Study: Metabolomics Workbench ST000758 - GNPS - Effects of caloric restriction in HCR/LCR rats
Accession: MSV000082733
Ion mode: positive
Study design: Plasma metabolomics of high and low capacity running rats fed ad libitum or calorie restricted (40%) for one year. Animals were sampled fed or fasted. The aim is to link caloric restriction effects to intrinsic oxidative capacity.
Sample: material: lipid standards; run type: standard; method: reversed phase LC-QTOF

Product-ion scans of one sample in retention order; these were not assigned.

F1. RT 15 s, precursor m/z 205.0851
low abundance (≤ 8 %) | 163.9578
less abundant (8–33 %) | 188.0913 186.8779 169.9582 124.0761 121.0099 112.9136 102.9644
abundant (> 33 %) | 163.0519 145.0459 145.0071 118.0812 102.9998 84.9905

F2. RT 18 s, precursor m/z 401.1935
less abundant (8–33 %) | 383.3100 341.0777 341.0025 340.9500 338.9467 314.9505 260.9429 256.9435 236.9184 214.9408 192.9649 88.1076
abundant (> 33 %) | 296.9396 289.0534

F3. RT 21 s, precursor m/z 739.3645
less abundant (8–33 %) | 730.8046 721.7991 693.2960 678.8831 605.2470 574.9947 477.2047 268.9835
abundant (> 33 %) | 649.2733 433.1823 389.1574 217.0936 173.0712 155.0619

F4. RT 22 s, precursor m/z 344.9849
low abundance (≤ 8 %) | 328.2038
less abundant (8–33 %) | 104.9926
abundant (> 33 %) | 344.9841 262.9806

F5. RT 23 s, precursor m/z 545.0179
low abundance (≤ 8 %) | 403.0053 217.0035
less abundant (8–33 %) | 485.1933 484.9615 381.0842 381.0218 299.0861 268.9979 217.0800 186.9967
abundant (> 33 %) | 545.0212 463.0096 299.0085 135.0027

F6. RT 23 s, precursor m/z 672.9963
less abundant (8–33 %) | 590.9814 426.9775
abundant (> 33 %) | 672.9959 508.9935 344.9842 262.9820

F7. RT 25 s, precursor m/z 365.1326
low abundance (≤ 8 %) | 307.2793 305.1738 287.1629 283.1577 283.1447 283.1021 282.9547 252.1510 240.2322 203.0533 126.0579 104.9919
abundant (> 33 %) | 365.1358

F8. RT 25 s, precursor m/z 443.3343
low abundance (≤ 8 %) | 426.3362 426.3114 383.0871 360.9669 343.1734 339.0132 301.1363 128.9520 117.0914 59.0572
less abundant (8–33 %) | 330.0656 329.0535 279.2012
abundant (> 33 %) | 443.3346

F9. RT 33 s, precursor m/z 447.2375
low abundance (≤ 8 %) | 412.1763 388.1831 350.3275 342.9685 310.1389 254.9946 172.0690 106.0752 105.0712 69.0416 60.0653
less abundant (8–33 %) | 430.1929 59.0634
abundant (> 33 %) | 447.2389

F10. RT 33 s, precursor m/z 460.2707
low abundance (≤ 8 %) | 416.0147 415.1831 387.1728 358.9642 339.9601 281.1399 147.0697 121.0667 119.0870 117.0734 105.0728
less abundant (8–33 %) | 415.2119 74.0984
abundant (> 33 %) | 460.2708

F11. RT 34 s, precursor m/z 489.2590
low abundance (≤ 8 %) | 472.2058 428.8709 387.1930 306.9161 297.0203 86.0629 60.0844
less abundant (8–33 %) | 387.1762 103.1313
abundant (> 33 %) | 489.2590 103.0881 102.1294

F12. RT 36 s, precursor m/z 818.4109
low abundance (≤ 8 %) | 281.1383
less abundant (8–33 %) | 818.4105 404.2063 387.1802 119.0855
abundant (> 33 %) | 432.2383 415.2115

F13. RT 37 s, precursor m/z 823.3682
less abundant (8–33 %) | 823.3634 409.1614
abundant (> 33 %) | 437.1934

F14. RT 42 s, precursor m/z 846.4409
low abundance (≤ 8 %) | 281.1385
less abundant (8–33 %) | 846.4449 119.0855
abundant (> 33 %) | 432.2383 415.2125

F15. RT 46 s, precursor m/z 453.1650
low abundance (≤ 8 %) | 393.1970 332.9753 332.9189 325.9226 324.9263 323.9167 322.9198 320.9039 239.1482 211.9503 210.9466 98.9856
less abundant (8–33 %) | 435.8879
abundant (> 33 %) | 453.1688

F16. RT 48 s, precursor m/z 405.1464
low abundance (≤ 8 %) | 267.1202 256.9674 241.0217 212.9338
less abundant (8–33 %) | 405.1485 332.1301 282.9093 268.1222 238.9139 122.0691 121.0670 106.0747
abundant (> 33 %) | 388.1850 105.0704

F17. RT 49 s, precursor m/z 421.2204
low abundance (≤ 8 %) | 361.0496 338.9691 300.9974 300.9868 256.9682 198.9591 172.9417 153.0734
less abundant (8–33 %) | 287.1509 275.0132 256.9999 240.9863 214.9517
abundant (> 33 %) | 421.2217

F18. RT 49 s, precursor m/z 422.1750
low abundance (≤ 8 %) | 387.3236 387.2742 121.0647
less abundant (8–33 %) | 422.1723 105.0705
abundant (> 33 %) | 405.1440

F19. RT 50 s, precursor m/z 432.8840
low abundance (≤ 8 %) | 322.9241 295.1205 256.9618 107.0845
less abundant (8–33 %) | 322.9095 210.9540 208.9541 135.0802 119.0851
abundant (> 33 %) | 432.8884 416.2106 415.2140 320.9201 98.9851

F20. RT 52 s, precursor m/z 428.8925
low abundance (≤ 8 %) | 410.8559 369.1747 369.0018 119.0815 88.1109
less abundant (8–33 %) | 383.3369 318.9142 208.9510
abundant (> 33 %) | 428.8918 318.9272 98.9852

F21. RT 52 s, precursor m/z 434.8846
low abundance (≤ 8 %) | 375.0219 374.9495 372.8562 322.9352 271.0177 210.9519 208.9559 75.0020
less abundant (8–33 %) | 375.1381 322.9228 256.9629 98.9843
abundant (> 33 %) | 434.8850

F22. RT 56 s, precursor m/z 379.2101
low abundance (≤ 8 %) | 276.9723 256.9481 172.9445 172.9339
less abundant (8–33 %) | 275.0107 274.9754 258.9672 258.9464 257.0103 256.9629 232.9646 196.9457 149.0221
abundant (> 33 %) | 214.9548

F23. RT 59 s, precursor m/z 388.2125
low abundance (≤ 8 %) | 325.9945 111.0489
less abundant (8–33 %) | 353.2701 259.1891 230.2438 163.0778 147.0674 129.0558 105.0707 83.0533
abundant (> 33 %) | 371.3144 371.2332

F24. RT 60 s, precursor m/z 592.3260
low abundance (≤ 8 %) | 557.3817
less abundant (8–33 %) | 88.1143
abundant (> 33 %) | 592.3295

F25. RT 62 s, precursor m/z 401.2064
low abundance (≤ 8 %) | 233.0066
less abundant (8–33 %) | 357.0164 323.0083 236.9322 214.9556 132.8864 88.1097
abundant (> 33 %) | 341.0906 314.9635 301.1361 298.9536 296.9566 59.0621

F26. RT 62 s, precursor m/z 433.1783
low abundance (≤ 8 %) | 414.9577 281.1337
less abundant (8–33 %) | 373.2427 312.9554 120.0895 119.0857
abundant (> 33 %) | 433.1721 416.2180

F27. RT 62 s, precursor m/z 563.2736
low abundance (≤ 8 %) | 366.9895
less abundant (8–33 %) | 440.9328 398.9281 396.9582 338.8565 292.9262 232.8752 59.0630
abundant (> 33 %) | 563.2686

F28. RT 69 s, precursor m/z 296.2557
less abundant (8–33 %) | 296.2558 279.1599 205.0857
abundant (> 33 %) | 149.0227

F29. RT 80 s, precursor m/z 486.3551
low abundance (≤ 8 %) | 149.0249
less abundant (8–33 %) | 302.9734 278.0250 173.9818
abundant (> 33 %) | 486.3566 88.1138

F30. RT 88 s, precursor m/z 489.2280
low abundance (≤ 8 %) | 429.2004 428.8628 390.8533 383.1471 368.8658 366.9653 265.1134 255.0060 249.1187 245.0706
less abundant (8–33 %) | 369.1772 119.0481
abundant (> 33 %) | 489.2282 105.0700

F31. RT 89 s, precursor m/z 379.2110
low abundance (≤ 8 %) | 274.9716 196.9387 154.9303
less abundant (8–33 %) | 319.0145 318.9931 276.9714 275.0110 258.9654 258.9443 232.9630 172.9424 149.0220
abundant (> 33 %) | 256.9634 214.9544

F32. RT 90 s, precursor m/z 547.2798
low abundance (≤ 8 %) | 404.2340 383.1487 247.1987 165.0935 119.0870
less abundant (8–33 %) | 530.3744 59.0633
abundant (> 33 %) | 547.2807

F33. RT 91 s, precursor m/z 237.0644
low abundance (≤ 8 %) | 219.1808 195.0328 177.0812 177.0423 71.9569 56.9664
less abundant (8–33 %) | 219.0603 219.0231 177.0065 116.9855 116.9664
abundant (> 33 %) | 159.0323 158.9965 98.9761

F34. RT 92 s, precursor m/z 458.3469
low abundance (≤ 8 %) | 247.2070 209.1169 165.0862 133.0857 89.0570
less abundant (8–33 %) | 441.3364 291.2342 121.0634
abundant (> 33 %) | 458.3472 441.3133 315.1815

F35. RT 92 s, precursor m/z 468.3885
low abundance (≤ 8 %) | 451.3775 417.0508 364.0942 326.0302 215.9136 177.1075 133.0982 91.0730 89.0579
less abundant (8–33 %) | 451.3604 133.0833
abundant (> 33 %) | 468.3859 283.1750

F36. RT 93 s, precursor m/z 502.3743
low abundance (≤ 8 %) | 485.3820 441.3037 247.2059 165.0899 133.0858 121.0645 89.0598 57.0722
less abundant (8–33 %) | 359.2068 291.2295
abundant (> 33 %) | 502.3712 485.3427

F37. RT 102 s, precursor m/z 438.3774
low abundance (≤ 8 %) | 421.2395 127.1089
less abundant (8–33 %) | 421.3493 421.3192 336.0102 257.9716 149.0153
abundant (> 33 %) | 438.3829 421.3712 256.9658 239.1480 133.0871 89.0593

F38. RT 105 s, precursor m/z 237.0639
low abundance (≤ 8 %) | 195.0464 152.9906 71.9529 56.9703
less abundant (8–33 %) | 219.0562 195.0372 177.0467 177.0081 175.0569 159.0335 116.9859 116.9674
abundant (> 33 %) | 158.9958 98.9762

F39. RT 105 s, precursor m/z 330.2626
low abundance (≤ 8 %) | 277.2084 185.1186
less abundant (8–33 %) | 330.2621 313.2546 295.2232 277.2210
abundant (> 33 %) | 313.1440 205.0870 149.0227 91.0549

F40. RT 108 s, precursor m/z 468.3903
low abundance (≤ 8 %) | 451.4616 319.9135 219.0639 177.1114 169.1971 141.1002 127.1121 89.0621 88.1143
less abundant (8–33 %) | 451.2303 133.0861
abundant (> 33 %) | 468.3858 451.3623 283.1764

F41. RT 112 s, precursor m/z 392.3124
low abundance (≤ 8 %) | 374.3039 289.9469 280.1674 236.1563 168.0356
less abundant (8–33 %) | 375.3344 276.1921 271.9400 167.0321 150.0282
abundant (> 33 %) | 392.3130 149.0231

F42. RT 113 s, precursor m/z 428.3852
low abundance (≤ 8 %) | 271.1397
less abundant (8–33 %) | 411.3006 411.1661 393.3548 393.2387 393.2192 383.3477 369.1283 351.1713 271.1626 102.1290
abundant (> 33 %) | 428.3862 88.1144 59.0619

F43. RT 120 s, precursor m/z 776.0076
low abundance (≤ 8 %) | 492.3399 184.0707 104.1071
less abundant (8–33 %) | 473.2589
abundant (> 33 %) | 776.0113 532.3384 510.3537

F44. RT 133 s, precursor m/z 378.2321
low abundance (≤ 8 %) | 343.2094 293.9901 273.9893 255.2261 98.9755
less abundant (8–33 %) | 378.2347 361.3036 318.2120 274.9750 255.9781 214.9535
abundant (> 33 %) | 275.9824 257.9681 256.9643

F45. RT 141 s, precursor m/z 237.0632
low abundance (≤ 8 %) | 220.1179 177.0410 116.9866 88.1147
less abundant (8–33 %) | 219.0539 219.0152 195.0347 177.0078 116.9696
abundant (> 33 %) | 159.0330 158.9965 98.9762

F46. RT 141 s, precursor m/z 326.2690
less abundant (8–33 %) | 309.2744 309.2476 309.2295 309.2123 309.1776 298.9979 298.9906 266.1418 264.2680 227.1843 183.1009 165.0057
abundant (> 33 %) | 326.2658 308.2613

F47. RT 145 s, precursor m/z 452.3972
low abundance (≤ 8 %) | 417.2954 271.9392 177.1114 157.1245 89.0653
less abundant (8–33 %) | 435.3865 435.2828 417.3362 149.0213 89.0594
abundant (> 33 %) | 452.3910 435.3660 239.1484 133.0848

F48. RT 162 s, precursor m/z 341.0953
low abundance (≤ 8 %) | 262.9435 233.0316 229.0407 228.0939 221.0306 219.0531 177.0046 174.9171 158.9975 158.9033
less abundant (8–33 %) | 165.0831 152.0587 59.0620
abundant (> 33 %) | 341.0965

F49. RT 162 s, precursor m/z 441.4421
less abundant (8–33 %) | 381.0396 381.0097 354.3380 276.9899 260.9558 258.9366 214.9875 214.9511 59.0619
abundant (> 33 %) | 441.4407 381.2555 321.2202 172.9429 88.1125

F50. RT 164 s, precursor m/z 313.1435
low abundance (≤ 8 %) | 295.2311 252.9704 234.9605
less abundant (8–33 %) | 313.1427
abundant (> 33 %) | 205.0828 149.0238 91.0545

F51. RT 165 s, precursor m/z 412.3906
low abundance (≤ 8 %) | 395.3889 395.3013 395.2445 249.0728 149.0230 123.1149 102.1248 100.1123 59.0746
less abundant (8–33 %) | 395.2129 325.2959 88.1135
abundant (> 33 %) | 412.3893 59.0628

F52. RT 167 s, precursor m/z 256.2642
low abundance (≤ 8 %) | 154.9766 133.0846 117.0912 89.0604 88.0787 77.0413 70.0676 59.0516 57.0735
less abundant (8–33 %) | 239.1510 239.1312 163.0746 105.0341
abundant (> 33 %) | 256.2637

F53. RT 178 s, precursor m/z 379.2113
less abundant (8–33 %) | 379.2085 319.0012 275.0100 274.9798 274.8954 258.9713 258.9412 257.0027 256.9631 232.9635 172.9407 149.0229 98.9763
abundant (> 33 %) | 214.9538

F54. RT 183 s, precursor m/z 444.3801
low abundance (≤ 8 %) | 384.2494 384.2333 384.0077 328.2185 327.2238 315.1857 309.2062 235.9803 217.9623 175.9171
less abundant (8–33 %) | 427.3112 310.2176
abundant (> 33 %) | 444.3769 59.0622

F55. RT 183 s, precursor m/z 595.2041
low abundance (≤ 8 %) | 474.9784 472.9013 432.9519 428.8509 414.9722 405.0086 350.8602 324.8652 256.9648
less abundant (8–33 %) | 535.2571 474.8850 414.9465 59.0622
abundant (> 33 %) | 595.1995

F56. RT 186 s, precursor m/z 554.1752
low abundance (≤ 8 %) | 519.1358 297.0825 285.0096 207.0323
less abundant (8–33 %) | 554.1755 537.1509 281.0510 266.9994 223.0633
abundant (> 33 %) | 371.1013 355.0707

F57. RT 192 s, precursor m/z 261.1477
less abundant (8–33 %) | 261.1454 226.1792 208.1699 178.0476 177.0105 160.0381 159.0563 141.0357 141.0071 140.0015 99.9805
abundant (> 33 %) | 160.0000 159.0332 98.9762

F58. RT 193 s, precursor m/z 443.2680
less abundant (8–33 %) | 383.2468 327.2211
abundant (> 33 %) | 443.2671 309.2093

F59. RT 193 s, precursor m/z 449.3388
low abundance (≤ 8 %) | 355.0613 314.2047
less abundant (8–33 %) | 449.3383 389.2591 372.0954 356.0726 315.2388
abundant (> 33 %) | 367.2775 59.0633

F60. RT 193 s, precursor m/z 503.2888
low abundance (≤ 8 %) | 461.2768
less abundant (8–33 %) | 383.2475 327.2195
abundant (> 33 %) | 443.2661 309.2090

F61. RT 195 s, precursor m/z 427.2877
low abundance (≤ 8 %) | 157.0303 127.0255
less abundant (8–33 %) | 367.2737 311.2575 293.2365
abundant (> 33 %) | 427.2900 175.0437

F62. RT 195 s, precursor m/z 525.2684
low abundance (≤ 8 %) | 391.2004
less abundant (8–33 %) | 409.2143 391.2164 367.2755
abundant (> 33 %) | 525.2688 465.2503

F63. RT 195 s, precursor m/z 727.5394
low abundance (≤ 8 %) | 581.2280 533.2102 475.2747 443.2589 383.3281
less abundant (8–33 %) | 671.5154 667.5065 635.4894 401.2571 383.2523 327.2172
abundant (> 33 %) | 727.5338 653.4972 309.2096

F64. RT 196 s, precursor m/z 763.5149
low abundance (≤ 8 %) | 653.5305 653.4420 635.5079 475.2965 419.3518 401.2551 327.2162
less abundant (8–33 %) | 653.5018 635.4898 419.2290 383.2481 309.2116
abundant (> 33 %) | 763.5093 727.5359

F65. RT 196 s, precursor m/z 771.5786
low abundance (≤ 8 %) | 693.5527 409.2767 175.0425
less abundant (8–33 %) | 637.5240 385.2828
abundant (> 33 %) | 711.5588 427.2875

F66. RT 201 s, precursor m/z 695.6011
less abundant (8–33 %) | 695.6014
abundant (> 33 %) | 580.5386 351.3076

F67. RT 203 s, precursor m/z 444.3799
less abundant (8–33 %) | 427.3757 427.3162 409.2574 384.2415 323.9624 279.9621 276.9839 172.9810 172.9488
abundant (> 33 %) | 444.3787 310.2110 217.9642 175.9195 59.0636

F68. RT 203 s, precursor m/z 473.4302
low abundance (≤ 8 %) | 456.2433 299.0730 121.0391
less abundant (8–33 %) | 473.4305 455.2806 414.2651
abundant (> 33 %) | 413.2643 88.1123

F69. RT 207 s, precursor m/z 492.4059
less abundant (8–33 %) | 419.2341 307.1101 251.0457
abundant (> 33 %) | 492.4067 475.2957 363.1727 102.1283

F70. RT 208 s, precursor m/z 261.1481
low abundance (≤ 8 %) | 201.0231 199.0238 177.0100 141.0386
less abundant (8–33 %) | 201.0624 160.0358 159.9981 159.0314 158.9950 141.0035 140.0012 99.9792
abundant (> 33 %) | 98.9756

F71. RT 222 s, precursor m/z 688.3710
low abundance (≤ 8 %) | 403.2024 391.1934 271.1305 245.0983
less abundant (8–33 %) | 549.2653 511.2535 411.1938 381.1889 285.1707 105.0707
abundant (> 33 %) | 688.3657 671.3361 551.2811 431.2246

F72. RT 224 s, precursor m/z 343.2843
low abundance (≤ 8 %) | 283.0806
less abundant (8–33 %) | 326.3088 326.2103 302.1374 284.2882 283.1480 282.9807 223.0166 162.9873 119.0362 105.0364 101.0223
abundant (> 33 %) | 240.2315 163.0756

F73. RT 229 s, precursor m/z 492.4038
less abundant (8–33 %) | 419.2364 363.1727 307.1117 251.0480
abundant (> 33 %) | 492.4050 475.2959 102.1282

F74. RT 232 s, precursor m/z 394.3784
low abundance (≤ 8 %) | 377.3473 229.9285 169.0387 133.0863
less abundant (8–33 %) | 377.3247 195.1208 152.0334 151.0293 150.0267 149.0252
abundant (> 33 %) | 394.3773 59.0626

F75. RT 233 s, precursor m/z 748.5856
less abundant (8–33 %) | 748.5824 358.3076
abundant (> 33 %) | 413.2656

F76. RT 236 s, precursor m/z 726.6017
low abundance (≤ 8 %) | 261.1497
less abundant (8–33 %) | 279.1577 167.0337
abundant (> 33 %) | 391.2837 149.0227

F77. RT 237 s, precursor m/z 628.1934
low abundance (≤ 8 %) | 611.1687 297.0827 285.0095 207.0323
less abundant (8–33 %) | 593.1569 445.1193 429.0889 341.0179 281.0513 266.9992 223.0636
abundant (> 33 %) | 628.1950 371.1013 355.0692

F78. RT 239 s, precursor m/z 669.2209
low abundance (≤ 8 %) | 566.9351 566.8736 564.9229 547.1241 546.8015 504.9004 500.8855 486.8950 442.9479 422.8427 373.0414
less abundant (8–33 %) | 279.0943 59.0628
abundant (> 33 %) | 669.2180

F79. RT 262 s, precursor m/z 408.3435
less abundant (8–33 %) | 279.1596 167.0340
abundant (> 33 %) | 391.2847 149.0235

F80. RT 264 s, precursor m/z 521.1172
less abundant (8–33 %) | 416.9381 414.9244 314.9587 224.8609
abundant (> 33 %) | 521.1197 401.0415 356.9641 356.8837 312.8899 299.0653 281.0482 225.0427 223.0649 207.0364

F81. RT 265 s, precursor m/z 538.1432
low abundance (≤ 8 %) | 209.0099
less abundant (8–33 %) | 538.1436 503.1024 297.0821 225.0419 207.0320
abundant (> 33 %) | 521.1163 299.0608 281.0505 223.0632

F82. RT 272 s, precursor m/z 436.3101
low abundance (≤ 8 %) | 419.3157 401.2558
less abundant (8–33 %) | 394.2960 374.2731
abundant (> 33 %) | 436.3080 376.2890

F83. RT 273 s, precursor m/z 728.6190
low abundance (≤ 8 %) | 261.1474
less abundant (8–33 %) | 279.1586 167.0339
abundant (> 33 %) | 391.2837 149.0233

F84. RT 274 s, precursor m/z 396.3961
less abundant (8–33 %) | 379.2131 338.3410 149.0238
abundant (> 33 %) | 396.3927 59.0631

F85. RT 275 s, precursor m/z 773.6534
low abundance (≤ 8 %) | 394.2984
less abundant (8–33 %) | 376.2894
abundant (> 33 %) | 773.6422 436.3090

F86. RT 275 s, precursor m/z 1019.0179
less abundant (8–33 %) | 1019.0137
abundant (> 33 %) | 681.6813 344.3496

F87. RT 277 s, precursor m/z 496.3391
low abundance (≤ 8 %) | 454.3202
less abundant (8–33 %) | 394.2983 376.2885
abundant (> 33 %) | 436.3087

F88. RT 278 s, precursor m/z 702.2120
low abundance (≤ 8 %) | 685.1821 667.1747 519.1391 359.0283 297.0811 266.9973
less abundant (8–33 %) | 429.0857 341.0162 281.0495 223.0621
abundant (> 33 %) | 702.2123 445.1197 371.1001 355.0700

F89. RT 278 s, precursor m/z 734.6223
low abundance (≤ 8 %) | 396.3930 173.0419
less abundant (8–33 %) | 285.1676
abundant (> 33 %) | 734.6255 415.3040 397.2919

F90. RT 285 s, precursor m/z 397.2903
low abundance (≤ 8 %) | 274.9778 216.9523
less abundant (8–33 %) | 380.2276 380.2094 338.3378 303.1840 285.1655 256.9649 173.0423 155.0326 150.0273 149.0231 59.0630
abundant (> 33 %) | 397.2934

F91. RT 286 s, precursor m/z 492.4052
less abundant (8–33 %) | 419.2339 363.1701 307.1094 251.0450
abundant (> 33 %) | 492.4036 475.2957 102.1281
